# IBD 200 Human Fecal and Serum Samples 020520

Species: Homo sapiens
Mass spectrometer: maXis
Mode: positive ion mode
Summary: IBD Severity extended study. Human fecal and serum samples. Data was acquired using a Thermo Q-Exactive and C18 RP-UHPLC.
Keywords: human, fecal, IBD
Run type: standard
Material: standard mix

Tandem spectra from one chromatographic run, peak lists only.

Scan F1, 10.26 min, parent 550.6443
548.339 : 100, 548.604 : 95, 547.339 : 94, 265.107 : 93, 209.077 : 90, 197.076 : 69, 279.160 : 60, 117.964 : 58, 224.090 : 56, 408.066 : 53, 473.404 : 53

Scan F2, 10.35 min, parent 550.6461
548.340 : 100, 210.185 : 98, 547.412 : 76, 548.611 : 75, 299.060 : 70, 188.976 : 65, 267.004 : 65

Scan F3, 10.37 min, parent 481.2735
479.245 : 100, 235.133 : 27, 124.086 : 22, 407.194 : 22, 295.147 : 21, 181.084 : 18, 410.270 : 17, 282.278 : 17, 123.042 : 16, 251.130 : 16, 183.062 : 15, 117.959 : 15, 367.225 : 13

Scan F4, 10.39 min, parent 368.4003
88.076 : 100, 102.092 : 59, 237.108 : 51, 74.060 : 44, 97.099 : 41, 123.041 : 38, 99.082 : 32, 83.087 : 28, 69.071 : 27, 221.114 : 27, 85.102 : 26, 242.250 : 25, 214.216 : 24, 116.104 : 24, 95.085 : 23, 97.066 : 21, 109.102 : 21, 172.169 : 21, 277.843 : 21, 366.375 : 21, 124.086 : 20, 228.235 : 20, 170.153 : 19, 179.108 : 19, 130.124 : 18

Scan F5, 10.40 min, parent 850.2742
355.069 : 100, 371.101 : 73, 356.070 : 34, 429.088 : 30, 299.064 : 27, 445.119 : 25, 372.100 : 25, 357.067 : 23, 223.065 : 22, 281.051 : 18, 446.123 : 17, 341.018 : 17, 430.088 : 16, 373.101 : 14, 359.026 : 13, 431.086 : 11, 297.081 : 10, 285.011 : 10, 447.119 : 9, 503.104 : 8, 149.044 : 7, 415.037 : 6, 358.062 : 6, 239.094 : 6, 282.052 : 5, 361.025 : 5, 224.066 : 5, 298.081 : 4

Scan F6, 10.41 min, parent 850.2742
355.070 : 100, 371.101 : 61, 356.071 : 35, 429.088 : 33, 299.061 : 24, 357.068 : 22, 445.119 : 19, 372.101 : 18, 223.065 : 17, 359.030 : 16, 281.050 : 15, 341.017 : 14, 373.096 : 14, 430.089 : 14, 297.082 : 14, 446.121 : 9, 224.064 : 8, 285.008 : 8, 431.086 : 8, 447.115 : 5, 415.039 : 5, 503.108 : 5, 358.066 : 5, 149.047 : 4, 300.063 : 4

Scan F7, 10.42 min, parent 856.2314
357.070 : 100, 373.101 : 76, 355.069 : 73, 356.070 : 68, 371.102 : 51, 431.090 : 34, 358.070 : 33, 223.063 : 32, 372.101 : 25, 447.118 : 24, 281.050 : 22, 430.089 : 22, 446.123 : 21, 374.102 : 20, 429.092 : 19, 299.064 : 18, 300.065 : 18, 301.062 : 17, 432.084 : 16, 298.082 : 15, 359.027 : 15, 343.014 : 15, 297.088 : 13, 224.061 : 13, 360.030 : 13, 282.055 : 11, 417.034 : 11, 445.122 : 10

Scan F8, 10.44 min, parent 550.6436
123.115 : 100, 309.176 : 87, 237.105 : 81, 548.600 : 80, 117.961 : 79, 547.359 : 78, 109.099 : 77, 123.042 : 73, 163.076 : 73, 298.347 : 70, 95.084 : 65, 123.084 : 62, 247.129 : 54, 227.094 : 52

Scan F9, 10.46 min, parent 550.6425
298.349 : 100, 547.605 : 80, 251.126 : 55, 401.184 : 55, 298.067 : 48, 381.190 : 48, 123.042 : 47, 309.127 : 45, 245.037 : 44, 323.140 : 43, 547.365 : 43, 548.347 : 43, 548.423 : 43, 421.203 : 41, 209.077 : 41, 99.045 : 40, 265.112 : 40

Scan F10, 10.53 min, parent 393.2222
391.207 : 100, 179.067 : 18, 209.075 : 12, 375.157 : 11, 221.077 : 10, 219.141 : 9

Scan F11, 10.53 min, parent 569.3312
567.289 : 100, 283.285 : 79, 193.082 : 60, 566.615 : 57, 311.309 : 48, 307.148 : 46, 181.086 : 44, 282.275 : 42, 235.131 : 41, 310.313 : 40, 197.078 : 39, 223.072 : 37, 309.145 : 34, 237.106 : 32, 81.030 : 31, 281.100 : 31, 139.074 : 30, 343.087 : 30

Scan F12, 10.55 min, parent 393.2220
391.205 : 100, 223.092 : 18, 221.122 : 17, 124.085 : 17, 203.101 : 16, 333.148 : 16, 205.084 : 13, 197.206 : 13, 283.029 : 13, 182.993 : 12

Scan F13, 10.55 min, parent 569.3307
567.294 : 100, 283.260 : 52, 566.618 : 48, 251.092 : 36, 281.135 : 32, 179.066 : 31, 235.130 : 29, 123.083 : 28, 567.442 : 28, 310.311 : 27, 309.171 : 27, 135.077 : 27, 311.316 : 25, 309.135 : 25, 237.094 : 24, 277.152 : 24, 279.205 : 23, 300.303 : 23, 123.042 : 23, 565.617 : 21, 121.065 : 21, 466.947 : 21, 211.104 : 21

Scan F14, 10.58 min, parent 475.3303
475.326 : 100, 363.174 : 18, 251.043 : 14, 472.260 : 14, 473.335 : 13, 307.106 : 10, 473.380 : 9, 123.079 : 8, 375.203 : 7, 119.084 : 7, 387.192 : 6, 319.149 : 5

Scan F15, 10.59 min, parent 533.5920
363.168 : 100, 282.279 : 78, 531.489 : 62, 531.354 : 46, 282.318 : 45, 251.048 : 38, 364.175 : 35, 97.065 : 33, 281.300 : 33, 283.115 : 33, 179.102 : 32, 355.081 : 31, 257.096 : 31, 299.318 : 31, 284.325 : 30, 121.067 : 29, 530.427 : 28, 191.074 : 27, 267.123 : 27, 73.049 : 26, 179.067 : 26, 285.011 : 26

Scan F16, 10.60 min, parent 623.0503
540.005 : 100, 558.014 : 34, 477.990 : 29, 393.970 : 20, 455.987 : 19, 541.006 : 12, 415.970 : 12, 475.990 : 11, 331.953 : 8, 289.946 : 8, 478.989 : 6, 351.960 : 6, 413.978 : 6, 373.963 : 5

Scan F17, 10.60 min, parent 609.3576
607.319 : 100, 525.286 : 35, 237.113 : 33, 323.110 : 26, 195.097 : 25, 109.099 : 25, 95.088 : 21, 542.282 : 21, 248.100 : 20, 285.006 : 19, 179.106 : 19, 549.225 : 19

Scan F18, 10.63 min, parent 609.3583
607.319 : 100, 251.129 : 36, 307.188 : 28, 369.142 : 28, 606.424 : 28, 117.960 : 27, 305.127 : 27, 221.111 : 26, 310.306 : 24, 525.296 : 23, 323.143 : 21, 355.072 : 21, 487.909 : 21

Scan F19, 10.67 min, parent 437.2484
435.218 : 100, 349.161 : 37, 124.090 : 26, 211.094 : 25, 377.234 : 22, 209.077 : 22, 191.120 : 21, 435.282 : 21, 206.087 : 20, 210.077 : 20, 390.250 : 20, 325.153 : 19, 235.094 : 19, 434.253 : 19, 191.007 : 18, 221.115 : 17

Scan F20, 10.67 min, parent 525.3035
523.270 : 100, 522.593 : 93, 523.592 : 75, 293.172 : 29, 121.065 : 24, 177.161 : 24, 235.131 : 22, 123.042 : 21, 249.103 : 21, 523.420 : 21, 419.195 : 21, 335.189 : 20, 522.310 : 19

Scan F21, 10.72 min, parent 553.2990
550.627 : 100, 551.629 : 46, 123.041 : 8, 239.125 : 8, 551.273 : 8, 298.343 : 7, 357.067 : 6, 551.352 : 5, 551.314 : 4, 321.161 : 4, 208.028 : 4, 117.959 : 4, 309.166 : 4

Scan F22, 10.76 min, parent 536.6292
282.280 : 100, 533.570 : 96, 299.306 : 88, 534.579 : 79, 283.283 : 59, 281.292 : 59, 364.171 : 40, 533.330 : 40, 237.110 : 36, 481.261 : 35, 235.096 : 34, 534.251 : 34, 123.039 : 33, 256.272 : 32, 363.173 : 31, 533.452 : 31, 497.283 : 30, 387.200 : 30, 223.098 : 30, 249.116 : 29, 255.287 : 29, 219.097 : 28, 263.126 : 28, 284.294 : 28, 266.997 : 27, 282.314 : 27, 351.177 : 27

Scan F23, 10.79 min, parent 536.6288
282.279 : 100, 533.570 : 72, 534.582 : 63, 123.041 : 28, 481.263 : 27, 281.292 : 26, 299.300 : 25, 284.337 : 25, 355.137 : 25, 363.172 : 25, 284.303 : 24, 193.082 : 23, 534.247 : 20, 300.314 : 19, 279.147 : 19, 237.109 : 18, 349.199 : 18, 533.260 : 18, 191.068 : 16, 196.975 : 16

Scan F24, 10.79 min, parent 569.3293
567.266 : 100, 295.156 : 45, 307.153 : 41, 325.161 : 33, 351.150 : 32, 251.086 : 29, 293.130 : 24, 221.116 : 24, 283.116 : 23, 311.315 : 21, 244.012 : 20

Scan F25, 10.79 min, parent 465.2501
463.219 : 100, 462.241 : 79, 193.081 : 76, 405.238 : 55, 407.197 : 53, 139.073 : 48, 463.312 : 47, 235.136 : 46, 351.176 : 43, 330.092 : 42, 407.230 : 41, 195.095 : 40, 321.128 : 38, 225.063 : 37, 435.223 : 35

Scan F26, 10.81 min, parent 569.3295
567.302 : 100, 566.616 : 75, 237.107 : 52, 567.429 : 39, 115.958 : 35, 567.247 : 32, 282.279 : 31, 123.040 : 29, 155.070 : 29, 209.079 : 26, 312.324 : 26

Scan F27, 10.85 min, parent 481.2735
479.244 : 100, 479.287 : 35, 123.045 : 23, 237.116 : 20, 235.091 : 18, 263.126 : 18, 217.120 : 17, 295.142 : 16, 354.232 : 16, 311.142 : 16, 478.245 : 14, 197.073 : 14

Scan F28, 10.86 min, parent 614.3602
611.341 : 100, 123.040 : 58, 612.316 : 39, 197.081 : 36, 611.817 : 24, 137.058 : 22, 221.141 : 22, 235.128 : 22, 195.097 : 21, 181.081 : 18, 462.254 : 18, 341.153 : 17, 611.238 : 17

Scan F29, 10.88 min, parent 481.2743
479.249 : 100, 107.967 : 26, 123.041 : 25, 223.092 : 24, 243.077 : 24, 272.982 : 20, 265.108 : 20, 295.155 : 16, 221.110 : 15, 209.081 : 15, 226.040 : 15, 237.109 : 15, 136.090 : 14, 193.078 : 14

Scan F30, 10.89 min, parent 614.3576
611.333 : 100, 209.079 : 23, 321.168 : 14, 612.314 : 14, 237.112 : 13, 611.826 : 13, 251.128 : 13, 407.160 : 12, 239.087 : 11, 323.147 : 11, 177.091 : 10

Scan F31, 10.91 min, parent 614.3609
611.336 : 100, 612.288 : 26, 123.041 : 24, 612.343 : 24, 283.266 : 17, 611.832 : 15, 295.154 : 14, 397.174 : 14, 177.014 : 11, 237.114 : 11, 279.158 : 11, 549.370 : 11

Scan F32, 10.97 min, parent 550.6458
123.042 : 100, 193.084 : 92, 251.119 : 88, 481.262 : 82, 547.351 : 78, 548.605 : 73, 547.584 : 62, 277.145 : 58, 315.190 : 56, 321.166 : 53, 462.325 : 51, 179.069 : 49, 547.304 : 48, 479.239 : 46

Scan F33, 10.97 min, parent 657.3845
655.356 : 100, 333.172 : 74, 235.127 : 49, 137.098 : 46, 237.111 : 46, 265.110 : 41, 290.288 : 41, 311.148 : 41, 351.175 : 40, 654.284 : 39, 279.128 : 37

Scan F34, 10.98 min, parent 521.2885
519.258 : 100, 437.227 : 29, 391.199 : 24, 460.346 : 24, 179.067 : 21, 195.094 : 19, 280.167 : 18, 519.362 : 18, 405.212 : 18, 263.125 : 18, 177.109 : 17, 205.090 : 17

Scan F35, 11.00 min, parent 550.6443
481.269 : 100, 123.042 : 80, 90.976 : 59, 516.288 : 56, 391.200 : 54, 547.363 : 52, 237.114 : 51, 251.087 : 51, 254.111 : 51, 267.117 : 50, 365.144 : 50, 299.350 : 48, 163.071 : 44, 548.270 : 44, 191.104 : 42, 335.148 : 42, 407.201 : 42, 371.111 : 40

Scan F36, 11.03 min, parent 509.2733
507.248 : 100, 123.042 : 82, 506.246 : 55, 282.281 : 36, 265.103 : 34, 506.330 : 33, 237.107 : 32, 267.117 : 32, 377.168 : 29, 205.086 : 29, 293.136 : 28, 507.329 : 28, 319.229 : 27, 189.021 : 25, 279.150 : 25

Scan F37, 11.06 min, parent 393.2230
391.205 : 100, 251.115 : 10, 375.215 : 10, 107.085 : 9, 237.106 : 9, 245.059 : 8, 278.210 : 8, 221.115 : 7

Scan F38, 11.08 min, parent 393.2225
391.204 : 100, 132.987 : 10, 336.183 : 8, 391.262 : 8, 223.096 : 8, 307.190 : 7, 333.167 : 7, 163.079 : 7, 277.146 : 6, 368.982 : 6, 335.184 : 6

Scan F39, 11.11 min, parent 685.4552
682.363 : 100, 683.590 : 82, 251.122 : 63, 367.170 : 47, 493.238 : 46, 614.332 : 44, 351.176 : 42

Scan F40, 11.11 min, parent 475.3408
473.326 : 100, 473.200 : 71, 472.239 : 39, 245.062 : 37, 472.763 : 34, 473.399 : 33, 307.119 : 32, 472.295 : 32, 209.115 : 29, 254.980 : 26, 363.173 : 26, 391.205 : 25

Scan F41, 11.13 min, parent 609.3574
607.317 : 100, 335.220 : 28, 209.081 : 19, 323.153 : 18, 267.111 : 17, 58.065 : 16

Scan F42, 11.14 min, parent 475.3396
473.311 : 100, 472.752 : 65, 473.391 : 62, 473.265 : 58, 123.040 : 50, 327.177 : 44, 307.148 : 43, 189.051 : 42, 399.222 : 40, 472.251 : 40, 177.089 : 39, 405.187 : 39, 447.208 : 37

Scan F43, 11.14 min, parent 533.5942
531.379 : 100, 530.463 : 49, 282.311 : 47, 251.128 : 44, 237.106 : 42, 254.289 : 37, 115.963 : 36, 226.944 : 34, 315.187 : 32, 193.080 : 32, 284.334 : 30, 219.101 : 29, 263.089 : 29, 282.281 : 28, 531.432 : 27, 495.257 : 26, 158.962 : 26

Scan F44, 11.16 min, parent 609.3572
607.319 : 100, 283.265 : 56, 237.109 : 29, 525.283 : 24, 606.337 : 20, 607.407 : 20, 181.087 : 19, 153.052 : 19, 329.156 : 18, 405.071 : 17, 191.016 : 16, 463.303 : 15

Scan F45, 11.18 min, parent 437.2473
435.213 : 100, 237.112 : 27, 209.076 : 23, 181.082 : 16, 363.174 : 15, 281.143 : 14, 293.139 : 14, 107.007 : 14, 193.084 : 13, 223.090 : 13, 147.004 : 12, 391.212 : 12

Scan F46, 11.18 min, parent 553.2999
550.622 : 100, 551.626 : 41, 551.364 : 6, 550.276 : 6, 219.095 : 5, 551.266 : 5, 137.055 : 5, 80.949 : 5, 253.107 : 4, 349.158 : 4

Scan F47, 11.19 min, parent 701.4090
699.365 : 100, 355.071 : 41, 670.389 : 30, 137.056 : 29, 391.203 : 28, 356.072 : 27, 481.260 : 26, 247.088 : 26, 353.143 : 24

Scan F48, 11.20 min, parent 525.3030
523.268 : 100, 522.595 : 68, 523.590 : 28, 123.040 : 28, 195.062 : 23, 209.082 : 20, 463.254 : 19, 267.120 : 15, 294.137 : 14, 321.163 : 14, 261.149 : 13, 153.053 : 13, 117.061 : 11, 226.951 : 11, 465.222 : 11, 279.124 : 11, 307.148 : 11, 179.107 : 11, 393.233 : 10, 482.260 : 10, 505.317 : 10, 296.153 : 10

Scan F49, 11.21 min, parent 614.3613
611.338 : 100, 612.334 : 38, 123.042 : 24, 611.532 : 16, 237.114 : 15, 610.345 : 14, 349.183 : 13, 479.251 : 12, 181.080 : 12, 423.253 : 11

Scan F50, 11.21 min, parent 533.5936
309.160 : 100, 531.420 : 78, 282.279 : 68, 531.340 : 67, 147.002 : 65, 284.332 : 62, 291.150 : 62, 64.979 : 58, 80.947 : 55, 208.984 : 55, 447.228 : 52, 448.301 : 51, 433.240 : 50, 164.079 : 49

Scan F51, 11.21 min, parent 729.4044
685.430 : 100, 686.433 : 71, 687.438 : 15
